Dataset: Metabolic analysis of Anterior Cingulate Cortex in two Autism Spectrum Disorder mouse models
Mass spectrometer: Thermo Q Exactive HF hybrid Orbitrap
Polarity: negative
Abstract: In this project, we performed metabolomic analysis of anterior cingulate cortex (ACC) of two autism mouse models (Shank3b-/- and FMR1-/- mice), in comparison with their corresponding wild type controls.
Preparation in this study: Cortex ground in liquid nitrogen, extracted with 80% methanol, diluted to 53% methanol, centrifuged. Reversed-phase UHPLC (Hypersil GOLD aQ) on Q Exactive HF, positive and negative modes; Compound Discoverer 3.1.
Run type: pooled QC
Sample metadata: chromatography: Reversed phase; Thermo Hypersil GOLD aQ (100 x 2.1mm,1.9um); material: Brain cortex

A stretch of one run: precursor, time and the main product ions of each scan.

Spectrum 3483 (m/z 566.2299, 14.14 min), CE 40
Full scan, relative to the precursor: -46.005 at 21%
70.0356 223; 119.1176 197; 152.9950 303; 237.9371 260
302.2630 202; 302.2965 999

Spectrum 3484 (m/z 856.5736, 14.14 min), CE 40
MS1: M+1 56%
162.8733 503; 302.2789 999; 582.9143 561; 644.4196 590
704.3790 590

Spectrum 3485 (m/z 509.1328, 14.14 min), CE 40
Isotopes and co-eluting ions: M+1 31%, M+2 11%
50.7184 188; 58.2317 219; 73.1973 179; 78.2723 164
81.4355 166; 116.9292 999; 302.2908 534; 305.5344 170
345.8771 202

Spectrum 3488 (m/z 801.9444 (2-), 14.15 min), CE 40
136.8979 428; 149.3438 413; 226.2167 461; 302.2803 999
353.1981 586

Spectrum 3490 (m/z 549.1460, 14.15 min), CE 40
73.0713 245; 78.8969 238; 112.8447 239; 129.9044 203
142.9254 999; 207.1195 225; 208.7554 204; 225.8045 259
227.2043 226; 302.3036 473; 304.1830 281; 408.0769 222
472.9454 208; 549.1409 446

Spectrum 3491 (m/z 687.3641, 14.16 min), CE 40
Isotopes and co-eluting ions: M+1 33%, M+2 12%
63.0006 204; 135.0724 234; 261.7175 226; 302.2937 629
311.1685 999; 325.9898 220; 353.1997 477

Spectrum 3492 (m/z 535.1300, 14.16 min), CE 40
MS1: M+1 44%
142.9255 999; 289.6990 248; 302.2668 383; 302.3095 918
340.6754 279; 529.8306 239; 535.1252 311

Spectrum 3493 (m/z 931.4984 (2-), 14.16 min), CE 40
188.6236 355; 195.0224 373; 302.2743 865; 302.3144 808
367.6933 477; 436.2580 466; 501.0970 408; 821.0038 410
931.4921 999

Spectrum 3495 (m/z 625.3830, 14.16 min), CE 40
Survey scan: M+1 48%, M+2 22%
208.8370 40; 210.9561 69; 302.2973 80; 347.1171 33
363.1498 331; 365.1282 32; 381.1601 999; 625.3770 191

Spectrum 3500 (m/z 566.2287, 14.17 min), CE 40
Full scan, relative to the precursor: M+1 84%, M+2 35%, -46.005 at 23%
50.9786 165; 78.9593 579; 91.0528 171; 152.9964 999
302.2887 523; 402.4964 188; 434.2086 231; 479.2164 322

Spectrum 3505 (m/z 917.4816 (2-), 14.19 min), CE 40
126.0561 51; 138.0567 39; 142.0513 43; 154.0512 46
168.0662 25; 208.7262 15; 290.0888 312; 302.2785 27
308.2959 24; 325.1063 17; 581.1887 29; 895.4771 17
917.4815 999; 1293.7139 19; 1544.8744 155; 1545.8682 143

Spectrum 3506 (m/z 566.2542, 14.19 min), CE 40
78.9592 800; 152.9963 999; 253.0472 315; 293.9208 234
302.2780 543; 302.3112 459; 431.8312 255; 479.2191 354

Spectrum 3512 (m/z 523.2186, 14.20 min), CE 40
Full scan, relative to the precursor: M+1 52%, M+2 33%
101.1336 231; 116.9287 529; 302.2874 999; 505.2062 967

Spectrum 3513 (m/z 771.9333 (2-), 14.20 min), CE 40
107.9464 401; 112.1559 479; 114.1721 495; 155.4543 411
165.3693 383; 198.1812 383; 208.8331 528; 281.2512 522
289.4488 390; 302.2912 999; 346.3466 420; 435.5638 386
567.7109 584; 1067.5468 424; 1167.3962 448

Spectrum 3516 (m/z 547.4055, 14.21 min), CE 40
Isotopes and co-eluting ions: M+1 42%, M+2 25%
134.9940 131; 141.9292 90; 142.9245 78; 208.8311 77
302.2956 236; 303.1826 670; 329.3323 79; 386.0882 91
547.4045 999

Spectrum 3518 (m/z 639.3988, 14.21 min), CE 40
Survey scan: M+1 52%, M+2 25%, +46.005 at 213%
51.9799 82; 63.9405 75; 302.2720 162; 302.3130 208
363.1488 395; 395.1756 999; 454.3290 108; 473.2636 88
630.6595 88; 639.3975 357

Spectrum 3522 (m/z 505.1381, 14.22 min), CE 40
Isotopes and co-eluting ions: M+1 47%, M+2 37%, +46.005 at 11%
201.0974 241; 208.8789 294; 263.8803 275; 302.2749 480
302.3110 530; 505.1355 999

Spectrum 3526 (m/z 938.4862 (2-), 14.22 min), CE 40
162.0841 420; 167.4803 346; 290.6149 389; 302.2813 724
309.5103 392; 381.7555 379; 938.4873 999; 1005.3810 402
1275.4398 413; 1730.1471 450

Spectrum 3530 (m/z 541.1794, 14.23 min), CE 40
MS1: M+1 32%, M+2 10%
66.9466 152; 115.9210 551; 116.9288 999; 180.8920 851
302.2783 458; 381.0705 168; 493.3812 178

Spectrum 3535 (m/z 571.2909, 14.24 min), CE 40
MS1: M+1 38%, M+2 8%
78.9594 999; 96.9703 389; 106.8869 350; 152.9963 955
171.0244 367; 223.0031 440; 302.2942 873; 526.1476 450
571.2866 887

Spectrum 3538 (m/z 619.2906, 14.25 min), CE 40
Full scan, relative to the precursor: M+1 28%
59.0139 274; 78.9592 430; 115.0485 288; 152.9961 999
211.9523 264; 302.2801 953; 303.2339 287; 331.7299 328
348.2587 244; 619.2849 722

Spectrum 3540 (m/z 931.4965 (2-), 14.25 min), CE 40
227.8702 313; 277.4146 289; 302.2884 999; 342.4755 330
931.4904 532

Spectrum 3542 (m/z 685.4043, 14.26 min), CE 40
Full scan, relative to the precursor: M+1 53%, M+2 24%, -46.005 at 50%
78.9593 134; 116.1162 116; 131.0350 142; 222.1334 113
225.8664 125; 228.8954 110; 230.1433 98; 302.2862 358
353.7439 101; 363.1509 298; 381.1602 999; 625.3728 556

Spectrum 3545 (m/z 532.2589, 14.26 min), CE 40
53.0673 416; 172.9591 551; 257.1942 495; 302.2676 945
302.3077 999; 345.0115 573; 514.2458 543

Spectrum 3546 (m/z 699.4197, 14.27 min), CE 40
55.9312 315; 80.9644 406; 262.1187 377; 288.9360 407
302.2816 999; 392.9013 341; 395.1702 369; 522.2285 375

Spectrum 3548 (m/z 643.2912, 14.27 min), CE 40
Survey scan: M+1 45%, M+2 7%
78.9591 645; 152.9966 731; 212.2045 436; 284.2178 591
302.2814 999; 435.9436 462; 643.2849 616

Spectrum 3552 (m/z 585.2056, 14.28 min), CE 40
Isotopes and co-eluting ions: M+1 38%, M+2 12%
60.9849 123; 95.0750 119; 115.9209 505; 116.9290 999
180.8910 699; 302.2875 339; 375.1239 131; 544.2852 134

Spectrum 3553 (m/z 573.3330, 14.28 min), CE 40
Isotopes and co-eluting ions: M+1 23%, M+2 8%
53.0499 118; 79.9579 166; 95.9541 106; 96.9604 927
302.3030 265; 496.3039 138; 573.3300 999

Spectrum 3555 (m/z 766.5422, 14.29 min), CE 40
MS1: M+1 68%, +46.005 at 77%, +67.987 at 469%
255.2337 617; 281.1968 251; 302.2793 505; 303.2341 999
328.9251 272; 382.7435 246; 562.9278 272; 766.5425 369

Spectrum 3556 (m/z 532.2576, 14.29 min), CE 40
67.6115 483; 208.8360 632; 302.2776 999; 302.3098 519

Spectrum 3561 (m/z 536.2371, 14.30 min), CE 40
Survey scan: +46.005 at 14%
73.0691 452; 103.8473 490; 135.0193 485; 142.9249 735
295.2448 447; 302.2757 999; 302.3149 848

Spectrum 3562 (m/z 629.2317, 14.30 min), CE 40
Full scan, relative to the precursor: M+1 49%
68.9544 167; 80.9670 250; 101.1342 220; 104.8774 200
115.9211 346; 116.9286 999; 160.1685 192; 180.8905 545
302.2772 361; 302.3110 384

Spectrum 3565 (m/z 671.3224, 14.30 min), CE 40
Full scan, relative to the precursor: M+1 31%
101.0246 737; 302.2721 607; 302.3129 999; 339.3457 440
381.1606 452

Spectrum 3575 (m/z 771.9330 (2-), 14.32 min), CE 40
208.8584 629; 219.3487 417; 270.9803 440; 281.2498 830
290.0867 480; 302.3048 898; 327.2349 999; 394.6831 509
438.1424 462; 835.2794 564; 1191.4003 537; 1334.2755 656
1381.3143 533

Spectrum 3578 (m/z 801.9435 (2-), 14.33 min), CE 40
110.9723 395; 142.5540 357; 225.2591 356; 281.2505 667
302.2986 999; 499.9276 392

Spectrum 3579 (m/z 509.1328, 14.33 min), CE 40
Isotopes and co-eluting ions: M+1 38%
105.0468 123; 116.9290 999; 119.8407 135; 182.1899 145
302.3059 380; 418.3383 130; 468.9972 159

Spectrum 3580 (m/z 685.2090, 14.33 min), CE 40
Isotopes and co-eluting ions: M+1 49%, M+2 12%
78.9592 999; 139.9079 66; 152.9967 96; 155.9029 100
169.9184 71; 215.9260 63; 245.9348 76; 302.3053 183
314.9549 139; 363.1511 148; 381.1604 648; 625.1875 732
625.3763 304; 670.9005 57

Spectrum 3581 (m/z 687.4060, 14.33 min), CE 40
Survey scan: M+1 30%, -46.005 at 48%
52.9226 327; 78.9591 999; 152.9950 403; 383.1585 449
543.4757 371; 627.1877 364

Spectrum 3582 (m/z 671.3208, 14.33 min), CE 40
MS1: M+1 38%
78.9593 491; 152.9962 454; 302.3073 999

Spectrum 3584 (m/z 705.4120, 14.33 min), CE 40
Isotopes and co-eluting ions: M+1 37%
93.0887 221; 96.9603 620; 162.0116 239; 189.1893 211
302.2897 740; 306.8843 225; 705.4174 999

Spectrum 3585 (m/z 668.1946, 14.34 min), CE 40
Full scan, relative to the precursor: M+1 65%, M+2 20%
79.8873 491; 119.9426 534; 191.2335 574; 196.8959 561
208.8398 585; 302.3042 999

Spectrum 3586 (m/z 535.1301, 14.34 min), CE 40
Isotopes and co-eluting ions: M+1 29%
59.9142 240; 90.9858 253; 142.9251 999; 302.2908 534
347.3892 231; 535.1260 322

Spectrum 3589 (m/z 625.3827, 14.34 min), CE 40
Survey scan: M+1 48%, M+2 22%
78.9592 180; 210.9555 65; 302.2980 45; 363.1493 356
365.1275 57; 381.1601 999; 625.3814 212

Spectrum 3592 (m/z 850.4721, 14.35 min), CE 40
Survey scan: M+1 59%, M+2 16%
78.9593 103; 152.8556 67; 159.8555 67; 183.0121 194
302.2888 213; 325.1849 999; 446.5487 74

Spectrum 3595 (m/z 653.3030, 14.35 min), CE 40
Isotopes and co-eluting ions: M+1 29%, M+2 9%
78.9593 999; 224.1748 129; 260.8418 127; 302.2841 555
392.3825 168; 653.3042 667

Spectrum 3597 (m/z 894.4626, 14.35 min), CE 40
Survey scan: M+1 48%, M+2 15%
78.9590 473; 152.9959 999; 196.0799 219; 278.3133 258
302.2712 543; 302.3105 389; 481.2379 385; 491.3651 251
568.2692 360; 703.8470 320

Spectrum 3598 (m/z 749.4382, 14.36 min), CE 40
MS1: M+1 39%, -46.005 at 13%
79.9577 287; 96.9604 990; 125.0371 294; 253.7538 280
302.2880 999; 350.3609 351; 680.3864 310; 749.4295 894

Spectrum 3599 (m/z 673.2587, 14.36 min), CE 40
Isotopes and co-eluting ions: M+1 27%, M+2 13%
88.0910 50; 116.9287 107; 180.8901 68; 183.0124 349
206.0710 51; 217.0792 53; 227.1999 53; 302.2739 65
302.3055 115; 325.1850 999; 504.6824 54

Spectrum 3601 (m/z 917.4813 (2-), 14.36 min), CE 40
126.0568 53; 138.0565 28; 142.0516 32; 150.0568 17
152.9969 14; 154.0514 53; 170.0467 17; 217.9848 12
290.0891 258; 291.0927 14; 302.2967 52; 308.2959 15
325.1845 16; 564.5373 15; 581.1871 17; 806.9356 15
888.6349 14; 917.4812 999; 1241.3986 13; 1253.7939 14
1544.8748 149; 1545.8669 92

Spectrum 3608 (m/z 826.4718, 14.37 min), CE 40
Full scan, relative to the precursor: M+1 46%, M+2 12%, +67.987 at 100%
75.9504 85; 113.9716 94; 135.8639 116; 183.0125 257
302.2935 315; 303.2357 157; 325.1857 999; 403.9500 89
613.9005 97; 661.5003 96; 695.8092 96

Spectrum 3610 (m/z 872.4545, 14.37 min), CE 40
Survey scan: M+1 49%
61.0714 298; 270.4915 335; 302.2966 999; 325.1844 695

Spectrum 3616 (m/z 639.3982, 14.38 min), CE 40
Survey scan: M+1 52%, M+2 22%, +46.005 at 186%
55.9292 89; 161.8223 74; 194.2499 84; 258.9572 86
302.2742 145; 302.3134 183; 363.1508 401; 376.9179 91
395.1755 999; 639.3946 339

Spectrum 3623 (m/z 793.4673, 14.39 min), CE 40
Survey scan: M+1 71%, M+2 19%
96.9602 730; 229.9371 313; 255.2333 745; 302.3007 999
389.0416 302; 452.6509 273; 793.4574 758

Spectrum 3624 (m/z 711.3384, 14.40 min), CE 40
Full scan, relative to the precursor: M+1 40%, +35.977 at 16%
69.9060 259; 84.8912 260; 96.9600 279; 302.2992 999
400.0007 300; 551.9664 283; 711.3363 441

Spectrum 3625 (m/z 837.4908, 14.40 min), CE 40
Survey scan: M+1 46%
96.9605 810; 200.0565 580; 294.1784 646; 302.2808 999
302.3147 820

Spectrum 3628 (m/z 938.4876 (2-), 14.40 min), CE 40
280.6308 208; 294.8878 236; 302.2958 584; 325.1862 374
507.3546 229; 893.4944 239; 938.4935 999

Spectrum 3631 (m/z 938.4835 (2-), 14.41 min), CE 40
149.2500 287; 170.0601 207; 185.4672 274; 226.3366 253
302.2724 358; 302.3124 536; 325.1840 467; 519.2040 273
938.4832 999; 1555.2609 263; 1606.0660 268; 1803.0520 295

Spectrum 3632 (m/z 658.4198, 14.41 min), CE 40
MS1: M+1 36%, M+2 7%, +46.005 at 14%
91.9100 123; 93.0350 136; 147.0455 181; 149.1315 134
164.0719 145; 302.2931 311; 567.8372 132; 612.0198 126
658.4184 999

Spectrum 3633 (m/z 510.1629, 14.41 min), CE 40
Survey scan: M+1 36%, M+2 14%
99.9263 146; 100.0771 76; 115.9213 731; 116.9288 999
126.0970 73; 164.8961 165; 302.3019 182; 392.9874 93
408.2198 79; 492.1478 210; 506.1335 142; 510.1624 248

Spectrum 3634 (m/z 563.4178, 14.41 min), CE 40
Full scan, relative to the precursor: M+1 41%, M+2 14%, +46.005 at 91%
112.9310 75; 142.9250 143; 227.2017 999; 237.9178 85
302.3047 371

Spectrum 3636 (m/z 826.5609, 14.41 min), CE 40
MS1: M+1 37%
208.8290 357; 208.8494 388; 224.9763 360; 240.9967 330
302.2957 968; 325.1853 999

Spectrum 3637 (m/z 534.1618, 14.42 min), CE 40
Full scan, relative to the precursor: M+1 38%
99.9258 328; 115.9212 588; 116.9288 591; 130.9967 246
142.9253 530; 299.9981 262; 302.3060 999; 306.2544 369
321.1044 250; 516.1545 296

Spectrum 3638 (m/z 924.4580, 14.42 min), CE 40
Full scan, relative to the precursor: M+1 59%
73.0711 276; 111.8471 271; 238.8224 264; 249.2988 260
302.2863 758; 403.2865 332; 513.2750 285; 524.2793 999
805.3652 419; 809.6378 315
